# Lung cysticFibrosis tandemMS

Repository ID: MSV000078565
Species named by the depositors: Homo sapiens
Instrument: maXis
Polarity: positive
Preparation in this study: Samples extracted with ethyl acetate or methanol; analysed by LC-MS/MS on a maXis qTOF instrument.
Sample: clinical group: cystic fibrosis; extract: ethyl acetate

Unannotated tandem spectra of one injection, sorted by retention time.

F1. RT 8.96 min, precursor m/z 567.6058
peak_mz | 131.067 | 145.955 | 185.005 | 233.074 | 255.818 | 277.283 | 284.294 | 285.299 | 286.295 | 339.229 | 341.244 | 371.163 | 398.760 | 400.770 | 409.333 | 487.307 | 506.367 | 548.521
height | 8 | 7 | 10 | 9 | 8 | 8 | 100 | 22 | 9 | 8 | 8 | 7 | 9 | 8 | 7 | 8 | 8 | 8

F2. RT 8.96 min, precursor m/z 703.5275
peak_mz | 177.071 | 184.071 | 248.219 | 280.156 | 308.208 | 339.288 | 340.807 | 365.302 | 371.224 | 372.227 | 373.228 | 375.220 | 375.295 | 377.234 | 389.237 | 390.236 | 659.288 | 699.950
height | 11 | 25 | 13 | 10 | 11 | 9 | 12 | 8 | 100 | 32 | 13 | 12 | 11 | 17 | 22 | 10 | 9 | 9

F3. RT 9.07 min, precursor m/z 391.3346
peak_mz | 117.074 | 151.103 | 178.007 | 184.074 | 189.032 | 227.192 | 240.911 | 241.010 | 259.724 | 316.697 | 326.202 | 326.253 | 327.230 | 382.362 | 387.260 | 389.098 | 389.263 | 389.722
height | 65 | 55 | 66 | 99 | 58 | 54 | 75 | 61 | 64 | 58 | 70 | 55 | 100 | 69 | 58 | 55 | 60 | 60

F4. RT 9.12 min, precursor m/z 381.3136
peak_mz | 113.975 | 168.007 | 176.003 | 184.072 | 194.145 | 205.033 | 256.072 | 302.724 | 304.215 | 315.140 | 330.152 | 334.068 | 339.188 | 341.177 | 349.720 | 361.186 | 378.789 | 379.206
height | 36 | 38 | 38 | 43 | 49 | 38 | 37 | 49 | 45 | 41 | 44 | 39 | 81 | 100 | 42 | 37 | 43 | 70

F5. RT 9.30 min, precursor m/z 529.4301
peak_mz | 128.932 | 143.033 | 144.074 | 155.162 | 178.110 | 217.104 | 225.276 | 256.263 | 378.791 | 389.149 | 399.754 | 437.727 | 455.758 | 459.277 | 478.314 | 509.985 | 526.291 | 527.301
height | 41 | 47 | 48 | 46 | 47 | 47 | 49 | 42 | 43 | 61 | 47 | 50 | 47 | 48 | 44 | 69 | 100 | 66

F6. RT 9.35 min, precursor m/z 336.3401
peak_mz | 98.099 | 128.109 | 135.115 | 149.134 | 150.143 | 193.151 | 205.186 | 225.202 | 228.143 | 231.220 | 252.228 | 256.257 | 301.287 | 302.296 | 303.296 | 319.298 | 320.298 | 334.213
height | 9 | 10 | 15 | 9 | 9 | 8 | 10 | 9 | 9 | 11 | 11 | 9 | 31 | 9 | 11 | 100 | 15 | 8

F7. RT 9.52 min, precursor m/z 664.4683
peak_mz | 133.097 | 142.168 | 209.123 | 231.079 | 325.710 | 340.318 | 355.288 | 381.296 | 386.234 | 430.911 | 528.960 | 588.416 | 631.420 | 639.344 | 646.441 | 653.946 | 662.465 | 662.960
height | 53 | 62 | 61 | 46 | 48 | 53 | 50 | 73 | 49 | 43 | 45 | 62 | 48 | 52 | 58 | 58 | 100 | 97

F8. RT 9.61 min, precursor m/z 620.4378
peak_mz | 133.085 | 144.077 | 179.169 | 232.127 | 320.179 | 321.212 | 370.849 | 422.225 | 439.206 | 469.308 | 549.295 | 552.339 | 581.416 | 588.841 | 609.906 | 617.931 | 618.432 | 618.934
height | 28 | 24 | 33 | 30 | 24 | 24 | 26 | 26 | 26 | 27 | 26 | 25 | 45 | 25 | 28 | 100 | 66 | 68

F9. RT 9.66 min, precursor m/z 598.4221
peak_mz | 133.088 | 144.082 | 188.105 | 226.949 | 357.222 | 422.830 | 461.262 | 462.762 | 485.285 | 529.831 | 533.937 | 587.403 | 587.914 | 595.377 | 595.919 | 596.383 | 596.421 | 596.922
height | 19 | 28 | 19 | 19 | 18 | 22 | 20 | 23 | 25 | 19 | 23 | 24 | 21 | 69 | 57 | 58 | 100 | 65

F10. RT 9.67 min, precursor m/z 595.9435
peak_mz | 144.113 | 265.164 | 276.161 | 277.028 | 309.704 | 315.172 | 358.769 | 372.203 | 378.218 | 422.235 | 430.928 | 462.767 | 526.283 | 529.373 | 533.831 | 587.412 | 587.893 | 593.943
height | 45 | 54 | 58 | 51 | 41 | 47 | 51 | 52 | 45 | 44 | 43 | 42 | 43 | 47 | 46 | 100 | 45 | 52

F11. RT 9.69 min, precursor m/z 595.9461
peak_mz | 133.082 | 157.098 | 232.127 | 245.107 | 254.137 | 266.965 | 281.940 | 298.165 | 358.766 | 399.821 | 413.789 | 544.386 | 551.334 | 584.663 | 585.924 | 587.898 | 592.922 | 593.442
height | 79 | 69 | 69 | 100 | 81 | 72 | 78 | 83 | 74 | 78 | 96 | 71 | 74 | 79 | 76 | 79 | 72 | 81

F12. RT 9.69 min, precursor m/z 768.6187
peak_mz | 125.003 | 146.982 | 158.954 | 180.003 | 184.073 | 185.079 | 226.953 | 265.965 | 282.281 | 283.268 | 337.264 | 339.280 | 495.599 | 582.860 | 650.809 | 709.503 | 764.608 | 766.527
height | 10 | 18 | 11 | 8 | 100 | 8 | 8 | 10 | 10 | 9 | 8 | 8 | 8 | 8 | 8 | 11 | 13 | 9
